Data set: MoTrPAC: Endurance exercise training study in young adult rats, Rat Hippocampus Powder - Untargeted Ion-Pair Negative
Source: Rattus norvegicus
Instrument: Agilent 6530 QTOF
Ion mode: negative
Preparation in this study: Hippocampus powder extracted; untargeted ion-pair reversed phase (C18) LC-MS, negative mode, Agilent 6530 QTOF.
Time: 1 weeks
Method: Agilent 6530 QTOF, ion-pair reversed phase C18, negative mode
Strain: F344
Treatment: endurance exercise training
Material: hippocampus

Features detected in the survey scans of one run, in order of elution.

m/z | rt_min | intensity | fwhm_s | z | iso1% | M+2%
1132.017 | 14.42 | 1.9e3 | 17 | - | - | -
1096.004 | 14.42 | 1.8e3 | 13 | - | - | -
1042.138 | 14.42 | 1.7e3 | 9 | - | - | -
1177.000 | 14.42 | 1.7e3 | 13 | - | - | -
1018.006 | 14.42 | 1.6e3 | 19 | 1 | 87 | -
939.996 | 14.42 | 1.6e3 | 13 | 1 | 70 | -
1013.998 | 14.42 | 1.5e3 | 21 | - | - | -
976.001 | 14.42 | 1.5e3 | 11 | - | - | -
1064.997 | 14.42 | 1.5e3 | 15 | - | - | -
440.144 | 14.42 | 1.4e3 | 5 | - | - | -
1127.114 | 14.42 | 1.4e3 | 8 | - | - | -
1107.001 | 14.42 | 1.3e3 | 13 | - | - | -
952.005 | 14.42 | 1.3e3 | 19 | - | - | -
1010.994 | 14.42 | 1.3e3 | 12 | - | - | -
923.991 | 14.42 | 1.1e3 | 14 | - | - | -
722.022 | 14.43 | 5.1e3 | 11 | 1 | 33 | -
891.967 | 14.43 | 4.9e3 | 8 | 1 | 25 | -
484.262 | 14.43 | 4.8e3 | 24 | - | - | -
475.305 | 14.43 | 3.6e3 | 7 | - | - | -
787.222 | 14.43 | 2.3e3 | 8 | 1 | 42 | -
1112.017 | 14.43 | 2.2e3 | 27 | - | - | -
1004.008 | 14.43 | 2.1e3 | 29 | - | - | -
1028.011 | 14.43 | 2.1e3 | 23 | - | - | -
1104.023 | 14.43 | 2.0e3 | 26 | - | - | -
1058.002 | 14.43 | 1.9e3 | 7 | - | - | -
1008.009 | 14.43 | 1.8e3 | 26 | - | - | -
1164.016 | 14.43 | 1.8e3 | 7 | - | - | -
1191.008 | 14.43 | 1.8e3 | 13 | - | - | -
498.278 | 14.43 | 1.7e3 | 18 | - | - | -
1083.000 | 14.43 | 1.7e3 | 12 | - | - | -
1149.002 | 14.43 | 1.7e3 | 12 | - | - | -
1018.019 | 14.43 | 1.6e3 | 11 | - | - | -
1081.015 | 14.43 | 1.6e3 | 6 | - | - | -
1007.006 | 14.43 | 1.5e3 | 25 | - | - | -
553.991 | 14.43 | 1.4e3 | 20 | - | - | -
946.997 | 14.43 | 1.3e3 | 16 | - | - | -
461.146 | 14.43 | 1.3e3 | 8 | - | - | -
932.008 | 14.43 | 1.2e3 | 15 | - | - | -
976.958 | 14.45 | 3.9e3 | 10 | - | - | -
1146.899 | 14.45 | 2.5e3 | 11 | - | - | -
1156.022 | 14.45 | 2.2e3 | 30 | - | - | -
1032.017 | 14.45 | 2.0e3 | 24 | - | - | -
1180.018 | 14.45 | 2.0e3 | 13 | - | - | -
1060.018 | 14.45 | 2.0e3 | 17 | - | - | -
1153.004 | 14.45 | 2.0e3 | 22 | - | - | -
1182.017 | 14.45 | 2.0e3 | 7 | - | - | -
1092.018 | 14.45 | 1.9e3 | 9 | - | - | -
1020.015 | 14.45 | 1.9e3 | 21 | 1 | 78 | -
1058.019 | 14.45 | 1.9e3 | 29 | - | - | -
1146.028 | 14.45 | 1.9e3 | 23 | - | - | -
1010.007 | 14.45 | 1.8e3 | 21 | - | - | -
988.010 | 14.45 | 1.8e3 | 20 | - | - | -
990.007 | 14.45 | 1.7e3 | 29 | - | - | -
1089.003 | 14.45 | 1.7e3 | 20 | - | - | -
966.004 | 14.45 | 1.7e3 | 25 | - | - | -
958.001 | 14.45 | 1.6e3 | 18 | 1 | 84 | -
957.176 | 14.45 | 1.5e3 | 7 | - | - | -
934.003 | 14.45 | 1.5e3 | 15 | - | - | -
702.254 | 14.45 | 1.4e3 | 7 | - | - | -
916.007 | 14.45 | 1.3e3 | 28 | 1 | 72 | -
503.364 | 14.47 | 4.1e3 | 8 | - | - | -
496.297 | 14.47 | 3.5e3 | 21 | - | - | -
801.958 | 14.47 | 3.2e3 | 6 | - | - | -
1106.013 | 14.47 | 2.2e3 | 25 | 1 | 66 | 103
1060.012 | 14.47 | 2.2e3 | 13 | - | - | -
1122.025 | 14.47 | 2.1e3 | 20 | - | - | -
1086.005 | 14.47 | 2.1e3 | 20 | - | - | -
1048.005 | 14.47 | 2.0e3 | 21 | 1 | 60 | 84
961.994 | 14.47 | 1.9e3 | 16 | - | - | -
1137.014 | 14.47 | 1.9e3 | 13 | - | - | -
648.311 | 14.47 | 1.8e3 | 22 | - | - | -
1075.004 | 14.47 | 1.6e3 | 10 | - | - | -
857.986 | 14.47 | 1.6e3 | 6 | - | - | -
1020.001 | 14.47 | 1.6e3 | 12 | 1 | 93 | -
1127.001 | 14.47 | 1.6e3 | 16 | - | - | -
970.993 | 14.47 | 1.3e3 | 9 | - | - | -
727.568 | 14.47 | 1.2e3 | 12 | - | - | -
618.279 | 14.47 | 1.2e3 | 7 | - | - | -
1136.026 | 14.48 | 2.3e3 | 19 | - | - | -
1066.015 | 14.48 | 2.3e3 | 32 | - | - | -
1046.006 | 14.48 | 2.3e3 | 22 | - | - | -
486.865 | 14.48 | 2.2e3 | 11 | - | - | -
1166.026 | 14.48 | 2.0e3 | 23 | - | - | -
1198.016 | 14.48 | 2.0e3 | 12 | - | - | -
1036.014 | 14.48 | 2.0e3 | 31 | - | - | -
1158.030 | 14.48 | 1.8e3 | 21 | - | - | -
1120.008 | 14.48 | 1.8e3 | 17 | - | - | -
1148.013 | 14.48 | 1.7e3 | 11 | - | - | -
1024.023 | 14.48 | 1.7e3 | 12 | - | - | -
1012.016 | 14.48 | 1.6e3 | 23 | - | - | -
1197.021 | 14.48 | 1.6e3 | 16 | - | - | -
976.012 | 14.48 | 1.3e3 | 8 | - | - | -
472.329 | 14.48 | 1.2e3 | 7 | - | - | -
942.006 | 14.48 | 1.2e3 | 16 | 1 | 74 | -
1035.004 | 14.48 | 1.1e3 | 19 | - | - | -
1152.014 | 14.50 | 2.4e3 | 19 | - | - | -
981.988 | 14.50 | 2.1e3 | 7 | - | - | -
1104.003 | 14.50 | 2.1e3 | 7 | - | - | -
1114.013 | 14.50 | 1.9e3 | 25 | - | - | -
1148.028 | 14.50 | 1.9e3 | 26 | - | - | -
